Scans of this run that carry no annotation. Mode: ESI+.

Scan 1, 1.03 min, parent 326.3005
mz;intensity
285.2780;1000
267.2715;173
286.2831;173
161.0292;112
137.1372;108
264.8750;108
267.0603;96
181.1598;88
266.2098;88
303.2886;88
153.1235;84
103.0761;76
201.1839;76
262.9339;76

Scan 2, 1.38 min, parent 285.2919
mz;intensity
135.1168;1000
247.2422;1000
181.2101;794
129.0936;764
155.1103;735
215.1977;647
125.0964;617
269.2285;617
280.0615;617
133.0815;588
175.0305;588
247.1772;588
115.0795;559
131.1073;559
283.2982;559
157.1280;529
243.2311;529
265.2556;470
229.2191;412

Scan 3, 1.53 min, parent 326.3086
mz;intensity
285.2787;1000
303.2880;331
286.2803;271
267.2682;129
268.2725;121
287.2863;83
185.1577;78
179.0674;75
265.2491;73
177.1676;65
101.0614;62
111.1202;62
264.1765;62
191.1765;59
199.9984;59
280.1315;59
103.0761;56
123.1179;56
133.0885;56
137.0953;56
169.1986;56
182.0515;56
208.9992;56
153.1656;54
181.1834;54
281.1840;51
95.0867;48
153.1261;48

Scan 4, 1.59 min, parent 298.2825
mz;intensity
257.2468;1000
275.2598;280
258.2509;158
239.2344;155
131.1090;114
97.1010;90
177.1463;68
229.9827;68
233.2141;65
259.2592;62
146.1257;60
151.1493;60
153.1258;60
205.0514;60
283.1140;60
109.1066;57
195.0415;57
260.0883;57
117.0887;54
129.0948;54
177.0854;54
95.0476;52
125.0994;52
221.2309;52
237.2269;52
240.2388;52
255.9081;52
276.2621;52

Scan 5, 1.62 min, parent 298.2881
mz;intensity
257.2476;1000
275.2577;282
258.2498;194
120.9648;144
239.2339;124
276.2650;121
137.1313;113
95.0864;93
117.0909;90
205.1313;68
179.0727;65
240.2361;65
107.0847;62
109.1024;59
123.1177;59
125.1322;59
205.1845;59
183.1422;56
277.2604;56
296.1844;56
103.0770;54
145.1171;54
256.8951;54
187.1761;51
191.1795;48
219.2128;48

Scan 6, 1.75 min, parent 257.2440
mz;intensity
257.2466;1000
103.0757;243
109.1004;149
159.1359;146
167.1437;135
149.1261;125
95.0869;115
135.1202;108
219.2103;108
177.1465;101
144.1059;87
111.0818;83
239.1909;83
101.0593;76
125.0940;76
131.1028;76
129.0893;73
163.1537;73
177.1094;73
205.1513;73
220.2175;73
237.2229;73
241.0425;69
111.0462;66
172.1257;66
206.1806;66
215.1977;62
117.0919;56

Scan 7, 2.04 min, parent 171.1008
mz;intensity
171.0986;1000
126.0308;112
109.1005;96
169.0492;96
125.0574;74
125.0996;68
130.9663;68
138.0421;68
148.0200;68
126.0621;63
140.0418;63
141.0530;60
155.1069;52

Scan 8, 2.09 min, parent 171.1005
mz;intensity
171.0998;1000
153.0915;153
169.0482;102
132.0035;73
100.9915;67
151.0688;67
113.9669;65
148.0200;65
124.0810;59
125.0974;59
105.0698;56
130.9708;56
106.0667;54
137.1000;54
143.0838;54
118.9854;51
141.0542;51
149.9395;51

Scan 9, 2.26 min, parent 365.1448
mz;intensity
167.0738;1000
234.1231;915
238.0884;657
285.2695;657
187.0590;600
214.1177;572
115.0498;543
194.0766;543
203.9031;543
295.1112;543

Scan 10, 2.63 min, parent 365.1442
mz;intensity
301.0978;1000
137.0570;889
133.0862;852
286.0995;852
323.0242;815
163.0799;704
236.1385;556
167.0724;519

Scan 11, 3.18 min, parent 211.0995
mz;intensity
149.0604;1000
105.0351;400
150.0641;175
106.0376;144
143.0647;61
83.8865;54
173.1575;52
99.0449;49
107.0847;49
109.0647;49
126.0330;45
135.1214;43
192.1150;43

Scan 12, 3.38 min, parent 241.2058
mz;intensity
241.2037;1000
163.0753;87
225.1154;51
135.0567;45
124.1185;41
183.1018;41
187.1568;41
205.1214;41
97.9714;40
111.0503;40
120.0852;40
171.1775;40
223.0920;40
207.1293;38
202.9870;37
207.1065;37
95.0380;33
113.0982;33
207.0607;33
99.0845;32
113.0750;32
141.0907;32
178.0764;32
184.0150;32
217.0718;32
225.1363;32
239.0861;32
239.1450;32

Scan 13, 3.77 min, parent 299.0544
mz;intensity
299.0526;1000
297.0549;920
257.2470;310
237.0907;153
202.9875;150
160.9729;146
297.1479;146
158.9759;137
200.9872;109
255.0098;96
279.1418;93
123.1149;91
211.0766;91
258.2497;75
191.0980;71
297.2345;68
199.0757;64
275.2578;64
219.0976;61
128.1532;59
152.0624;59
178.0365;59
173.0633;57
176.9849;57
171.0058;55
176.0359;55
210.1216;55
228.0542;55

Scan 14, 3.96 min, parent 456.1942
mz;intensity
456.1950;1000
261.1050;173
308.9341;146
300.6697;140
258.0977;135
203.1200;124
404.1938;119
453.2943;119
138.0676;114
453.2035;114
200.9863;108
355.1029;103
400.0912;103
454.2345;103
277.1491;97
454.2017;81

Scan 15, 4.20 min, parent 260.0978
mz;intensity
260.0956;1000
226.1545;378
163.0791;338
155.0037;311
181.1575;297
179.9810;284
193.1192;284
109.0605;270
132.0742;270
145.1003;257
235.0546;257
258.2458;257

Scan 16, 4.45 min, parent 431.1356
mz;intensity
431.1317;1000
287.0542;202
401.0830;141
329.0577;121
357.0582;116
343.0448;104
341.0678;101
385.0612;101
429.2480;91
353.0192;83
207.0692;78
330.0672;78
270.0478;71
149.0957;68
342.0388;68
127.1514;66
140.0511;66
344.8784;63
121.1025;61
125.0972;61
180.0664;61
208.0717;61
221.0600;61
272.0772;61
377.2704;61
178.0657;58
245.1495;58
241.0577;56

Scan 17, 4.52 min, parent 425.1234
mz;intensity
425.1186;1000
410.0979;138
422.2993;135
275.1323;104
137.9929;96
101.0633;92
386.2935;92
292.1638;88
131.0821;81
159.9636;81
205.0457;81
227.0703;81
389.1866;81
393.2238;81
399.1889;81
115.0517;77
289.2351;77
373.2793;77
121.0653;73
191.1075;73
203.1002;73
205.1368;73
235.8783;73
276.1324;73
281.1837;73
291.1317;73
307.1544;73
408.3011;73

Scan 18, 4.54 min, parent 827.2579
mz;intensity
425.1208;1000
426.1224;283
395.0707;122
443.1337;107
827.2513;92
240.2310;73
423.1002;62
572.6590;52
396.7655;48
410.0913;48
504.9718;48
429.1374;43
122.0715;42
233.1505;42
645.7231;40
724.4724;38
764.2618;38
455.0781;37
105.0719;35
135.1167;35
825.7573;35
195.1247;33
352.1530;33
410.4452;33
426.2387;33
463.2748;33
751.3672;33
147.0804;32

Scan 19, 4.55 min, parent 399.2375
mz;intensity
399.2357;1000
295.0547;521
311.0528;507
327.0855;479
387.1067;452
357.1063;438
299.0907;425
388.1165;397
357.0639;384
153.0274;370
133.0287;356
373.0796;356
133.1010;343
165.0246;343
301.0697;343
214.0941;329
228.0841;329
227.0493;315
287.2099;315
302.0819;315
312.0575;315
167.1024;301
227.1304;301
256.0727;301
109.0656;288
177.0536;288
211.1400;288
363.2566;288

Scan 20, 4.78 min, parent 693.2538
mz;intensity
261.1088;1000
455.1320;634
456.1301;269
425.0820;168
426.1002;115
262.1143;104
654.3759;90
249.1533;86
344.8303;86
686.4028;86
139.0388;82
265.1824;79
685.9133;79
273.0915;75
525.2812;75
354.2230;72
218.9004;68
244.1574;68
265.0947;68
296.0679;68
307.0848;68
330.2062;68
384.6891;68
426.2756;68
454.1031;68
455.0653;68
503.3023;68
433.1465;50

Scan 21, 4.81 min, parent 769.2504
mz;intensity
335.2204;1000
337.1050;524
336.2211;322
455.1305;161
456.1281;134
425.0870;110
337.6870;86
341.2023;82
467.1343;79
563.3531;79
253.1422;75
340.7702;75
636.2601;75
737.9667;75
332.2435;72
766.4896;72
338.1071;68
505.0747;68
629.4330;68
373.1603;65
715.2975;65
440.1062;58
337.2173;45
457.1309;45

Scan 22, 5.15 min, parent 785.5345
mz;intensity
268.2635;1000
371.3269;829
372.3302;270
269.2668;188
373.3294;49
270.2705;31
95.0859;22

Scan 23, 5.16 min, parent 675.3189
mz;intensity
437.1946;1000
438.1981;621
261.1155;129
457.2399;106
562.1462;102
159.0874;99
201.1500;99
461.2748;91
271.1895;83
357.2082;83
459.2573;83
476.2585;83
105.0698;80
165.0937;80
168.0858;80
227.0556;80
227.0796;80
346.1500;80
439.1953;80
214.1729;76
384.0542;76
504.0926;76
541.3004;76
622.3705;76
403.8465;72
415.2002;72
642.3520;72
337.0979;68

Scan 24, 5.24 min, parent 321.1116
mz;intensity
321.1091;1000
176.0834;115
123.0489;86
272.1365;80
178.0924;78
306.2148;75
132.0880;69
281.1473;69
135.1122;66
158.0809;66
195.0333;63
292.1472;63
319.1791;63
129.0936;60
153.0866;60
134.1042;57
191.0748;57
217.2272;57
227.1036;57
279.0577;57
131.0868;55
133.0645;55
237.1444;55
280.9274;55
301.1460;55
319.2333;55
233.1270;49

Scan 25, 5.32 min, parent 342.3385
mz;intensity
342.3378;1000
163.0741;164
325.2075;153
105.0314;113
223.0529;84
245.0563;84
340.1083;80
195.0638;73
212.0917;73
240.2318;69
294.1828;69
289.1741;65
307.1879;51

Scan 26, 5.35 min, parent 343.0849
mz;intensity
149.0606;1000
343.0847;744
105.0340;621
283.0266;189
163.0760;179
267.0193;152
212.9839;144
285.0258;120
150.0626;119
106.0381;117
341.0862;99
220.9923;86
239.0009;81
195.0118;71
150.9826;66
325.2019;63
269.0094;50
148.9915;47
226.9853;47
287.0177;47
265.0134;44
194.9739;40
204.9759;40
193.0089;39
164.9952;37
327.2651;35
214.9869;34
291.0419;33

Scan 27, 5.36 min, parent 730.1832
mz;intensity
434.0777;1000
416.0634;593
149.0588;512
435.0787;381
417.0697;161
105.0349;143
418.0693;135
327.0542;90
328.0604;87
227.1260;84
215.0227;82
160.9929;74
345.0583;69
179.0028;66
254.0827;61
434.8776;61
560.0221;59
515.6840;56
570.3306;56
256.0338;54
284.0684;54
298.0556;54
309.0392;54
374.0060;54
437.0819;54
568.3571;54
677.3337;54
101.9488;51

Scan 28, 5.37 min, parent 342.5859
mz;intensity
105.0333;1000
149.0609;953
150.0636;272
283.0269;237
340.1190;210
341.0844;148
265.0129;145
284.0231;145
220.9851;142
212.9863;121
269.0138;121
285.0300;121
281.0294;112
153.9948;109
163.0737;109
267.0133;89
268.0141;89
125.0995;74
132.9743;74
164.0785;74
106.0404;71
228.9966;71
204.9775;68
239.0042;68
275.1457;68
287.0242;68
315.0658;68
151.0565;65

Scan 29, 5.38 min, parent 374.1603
mz;intensity
149.0598;1000
105.0341;260
150.0627;163
372.2750;58
315.1206;37
151.0649;36
303.2299;34
101.0574;32
235.1767;32
357.0876;32
357.2778;32

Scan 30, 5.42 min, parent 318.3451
mz;intensity
316.3208;1000
149.0601;110
150.0647;54
105.0364;52
246.2341;41
293.7395;41
123.0907;37
181.1298;37
106.0350;34
107.0990;34
153.0594;34
245.2243;34
298.3130;34
137.1348;32
201.9487;32
314.3921;32
111.1131;31
147.1118;31
303.1606;31
139.1092;29
141.1237;29
300.2977;29
151.1486;26

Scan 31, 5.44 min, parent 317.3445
mz;intensity
149.0592;1000
105.0333;264
150.0626;144
165.1664;120
263.2399;106
281.2517;76
111.1194;62
197.1964;62
199.0613;60
306.7260;60
155.1448;57
178.1054;57
204.0391;57
213.0858;57
280.2310;57
106.0316;54
163.1451;54
219.1681;54
236.2479;54
264.2383;54
95.0844;52
182.1130;52
193.0860;52
199.1359;52
215.0522;52
245.2260;52
300.2630;52
125.1375;49

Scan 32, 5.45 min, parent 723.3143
mz;intensity
337.1057;1000
338.1049;275
339.2471;90
409.1931;90
285.1802;72
646.3224;56
129.0698;54
339.1162;52
721.3698;52
130.0826;50
345.2051;50
225.1571;43
431.2283;43
141.0694;41
321.9278;41
372.1587;41
397.2272;41
476.3017;41
106.0338;39
585.3079;39
115.0560;38
132.0994;38
205.1255;38
272.9471;38
358.1706;38
684.4617;38
299.8568;36
339.2819;36

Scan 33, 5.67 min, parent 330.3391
mz;intensity
330.3354;1000
149.0605;432
105.0337;200
150.0635;88
164.0812;62
313.6981;59
233.0685;55
250.8825;55
312.2244;55
132.9875;52
149.0376;52
172.9561;52
244.1234;50
251.2574;50
97.1016;48
262.1123;48
286.2809;48
109.1017;45
171.1047;45
328.3512;45
163.0762;43
293.2172;43
119.0480;40

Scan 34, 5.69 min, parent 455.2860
mz;intensity
455.2854;1000
266.1107;467
267.1186;170
437.2535;127
279.1936;102
296.1809;95
263.2336;85
141.1166;78
155.1077;78
319.1975;78
394.0378;78
453.1928;78
311.1817;74
277.1510;71
157.0999;67
223.9564;67
291.0775;67
357.2868;67
452.3805;67
239.1496;64
302.0892;57
285.2804;49

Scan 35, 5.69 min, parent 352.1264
mz;intensity
352.1224;1000
169.1234;268
204.0448;268
135.1213;258
313.2086;247
349.1933;247
115.0070;237
267.1544;227
317.2079;206
350.2417;206
189.9386;196
296.2886;196
343.2484;196

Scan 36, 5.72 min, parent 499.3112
mz;intensity
499.3088;1000
124.9991;258
496.3342;179
135.0796;175
185.0790;155
184.0757;143
497.3330;131
123.0796;107
101.0613;103
235.1429;103
411.2148;99
133.0850;95
147.0514;95
267.1542;91
170.0710;87
227.1601;87
405.0934;87
349.2376;83
371.2346;83
456.3087;83
105.0778;79
203.0717;79
213.1293;79
253.1261;79
399.2484;79
412.1950;79
483.1947;79
111.0753;75

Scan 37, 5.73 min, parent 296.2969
mz;intensity
296.2951;1000
257.2448;189
239.2348;87
196.1786;85
165.0092;67
275.2677;64
187.1674;61
94.0732;58
221.1179;58
249.1532;58
277.2174;58
194.1898;55
221.2273;55
237.2182;55
294.2097;55

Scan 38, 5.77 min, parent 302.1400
mz;intensity
163.0746;1000
105.0338;311
164.0779;186
119.0415;76
248.2439;76
237.2236;69
287.2333;69
163.2009;66
282.0510;66
175.1487;63
265.9466;63
283.1740;63
104.8537;60
265.1885;60
274.9310;60
240.2347;53

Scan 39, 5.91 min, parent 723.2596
mz;intensity
381.1100;1000
385.2672;526
382.1116;496
383.1090;263
196.0906;141
365.1396;104
442.0920;104
541.9892;89
123.1149;78
283.0938;78
567.3380;78
195.0997;74
227.0943;74
301.1249;74
380.1053;74
381.0090;74
399.2803;74
503.2933;74
125.0927;70
138.0863;70
287.1492;70
326.1364;70
480.7419;70
678.3425;70
710.7794;70
719.4668;70
721.4609;56
307.2107;52

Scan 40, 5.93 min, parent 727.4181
mz;intensity
385.2679;1000
386.2703;108
153.1307;93
724.4232;93
366.1460;86
365.1435;82
413.1322;82
505.5528;82
528.0508;82
382.1044;79
425.2254;79
622.2607;75
259.1976;72
385.1923;72
394.8432;72
207.1120;68
249.0811;68
271.1139;68
287.1425;68
357.2378;68
385.2223;68
621.7897;68
670.7673;68
196.0909;61
727.4151;61
387.2800;57
383.1093;47

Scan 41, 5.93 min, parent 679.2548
mz;intensity
337.1058;1000
365.1361;416
366.1371;160
338.1046;157
367.1420;76
270.1621;67
676.7227;62
283.0938;59
337.9683;59
467.2287;59
252.1656;56
637.3235;56
211.9815;53
240.9835;53
337.1784;53
364.6600;53
442.1965;53
453.2885;53
471.2383;53
503.1328;53
643.4415;53
335.2202;48
637.3795;42
677.3589;37

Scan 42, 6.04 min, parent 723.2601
mz;intensity
381.1097;1000
382.1150;319
383.1099;128
365.1357;62
380.1497;53
384.1142;51
274.1667;41
440.0916;41
151.0710;35
383.2241;35
184.0687;33
381.6533;33
419.7207;33
229.1572;32
383.2647;32
428.1081;32
93.0692;30
475.2257;30
163.0771;29
461.2441;29
303.1601;27
378.6679;21
381.6960;21
721.4746;21

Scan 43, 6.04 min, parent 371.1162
mz;intensity
105.0340;1000
163.0751;764
371.1131;573
283.2660;162
106.0370;156
368.1372;134
181.0218;104
309.1054;101
164.0785;90
369.4282;88
310.3141;82
369.3522;82
191.0156;79
368.6992;79
105.0717;71
369.1502;71
243.0743;68
310.0812;66
148.9864;63
152.9978;63
163.1120;63
242.0184;63
319.0694;63
368.2068;63
192.1147;60
210.9862;60
244.0144;60
262.9850;60

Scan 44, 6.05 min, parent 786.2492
mz;intensity
462.1089;1000
444.0939;546
105.0332;203
445.0996;169
215.0245;132
340.0748;132
463.1111;132
786.2410;115
163.0761;110
106.0399;85
446.0958;85
216.0300;82
362.1222;70
391.1971;65
551.3557;65
463.1719;62
722.0071;62
260.0111;59
325.0922;59
452.2829;59
223.0272;56
240.0307;56
304.1060;56
462.2097;56
596.3497;56
738.7874;56
782.9408;56
179.0022;54

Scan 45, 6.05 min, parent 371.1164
mz;intensity
163.0756;1000
105.0338;699
371.1147;672
164.0792;206
368.1440;130
309.0957;88
106.0377;80
369.1195;76
165.0228;66
191.0018;64
310.0955;56
369.3540;56
253.0151;50
293.0401;47
206.9632;45
354.3351;45
107.0434;43
185.0816;43
225.0107;43
165.0873;42
186.1868;42
151.0074;40
192.0954;40
257.0095;40
215.1338;37
241.0668;37
212.9824;35
262.9960;35

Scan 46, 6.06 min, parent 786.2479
mz;intensity
462.1062;1000
444.0974;614
105.0337;362
399.1166;256
786.2377;232
445.0993;201
340.0686;197
463.1092;181
163.0751;161
197.0138;150
381.0942;138
101.9523;130
183.9878;118
124.9682;114
365.1366;114
164.9887;91
255.0562;91
424.3360;91
467.0953;91
523.3780;91
637.3276;91
227.0612;87
322.1701;87
383.2436;87
115.0751;83
165.0194;83
223.9473;83
251.1310;83

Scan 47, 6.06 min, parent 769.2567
mz;intensity
427.1038;1000
445.1194;355
428.1133;336
105.0338;193
163.0751;155
197.0131;155
160.9861;140
365.1374;128
305.0627;125
446.1169;121
320.1855;113
429.1158;102
588.2113;102
237.0460;98
106.0394;94
313.2084;91
396.3021;91
95.0475;87
190.0453;87
367.2156;87
382.7261;87
631.3744;87
427.1625;83
255.2404;79
383.1968;79
400.2381;79
601.7999;79
195.1079;76

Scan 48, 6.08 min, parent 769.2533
mz;intensity
427.1026;1000
445.1136;332
428.1117;275
105.0334;223
215.0230;206
365.1365;194
163.0754;178
197.0125;150
305.0693;146
295.9823;121
414.0782;121
369.2033;105
362.1168;101
587.2667;97
135.1189;93
429.1161;93
491.0845;93
217.1155;89
727.0162;89
343.1451;85
430.1233;85
489.2974;85
576.2900;85
767.3901;85
211.1399;81
287.1323;81
731.4348;81
296.2354;77

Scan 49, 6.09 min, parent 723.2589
mz;intensity
381.1090;1000
382.1123;212
383.1096;166
365.1462;57
105.0330;41
379.1496;37
163.0714;33
369.0849;28
548.9542;28
562.4047;28
287.0885;27
365.2524;27
381.8282;27
527.7491;27
124.9904;26
95.0515;24
185.0979;24
191.1048;24
209.0536;24
298.1960;24
382.1974;24
384.1173;24
555.7950;24
303.1950;23
351.1351;23
413.0917;23

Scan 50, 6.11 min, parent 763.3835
mz;intensity
421.2332;1000
422.2357;272
365.1375;159
146.9826;128
221.0546;90
438.0918;75
321.1462;73
435.0841;65
203.0463;59
366.1471;51
436.0926;48
197.0133;39
423.2363;39
761.2244;38
437.0815;37
105.0401;36
141.0918;36
140.0322;35
445.1124;35
760.2154;33
261.1120;31
400.2476;31
568.2428;31
227.1362;30
165.0705;28
322.1483;28
559.7252;27
147.9883;26

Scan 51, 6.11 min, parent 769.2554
mz;intensity
427.1062;1000
445.1183;398
446.1107;149
163.0763;138
429.1154;134
105.0326;127
197.0101;120
423.2451;116
155.1052;101
422.2432;101
743.7947;101
257.1499;94
331.2511;91
412.2920;91
199.0013;87
403.2309;87
428.1161;83
553.7066;83
106.0358;80
233.1290;80
146.9815;76
237.1165;76
426.2632;76
769.2547;76
105.0697;72
155.0111;72
366.1425;72
467.7316;72

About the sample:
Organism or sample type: Homo sapiens
MS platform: maXis
Preparation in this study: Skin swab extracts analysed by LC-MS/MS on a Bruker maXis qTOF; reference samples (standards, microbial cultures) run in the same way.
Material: skin swab
Dataset: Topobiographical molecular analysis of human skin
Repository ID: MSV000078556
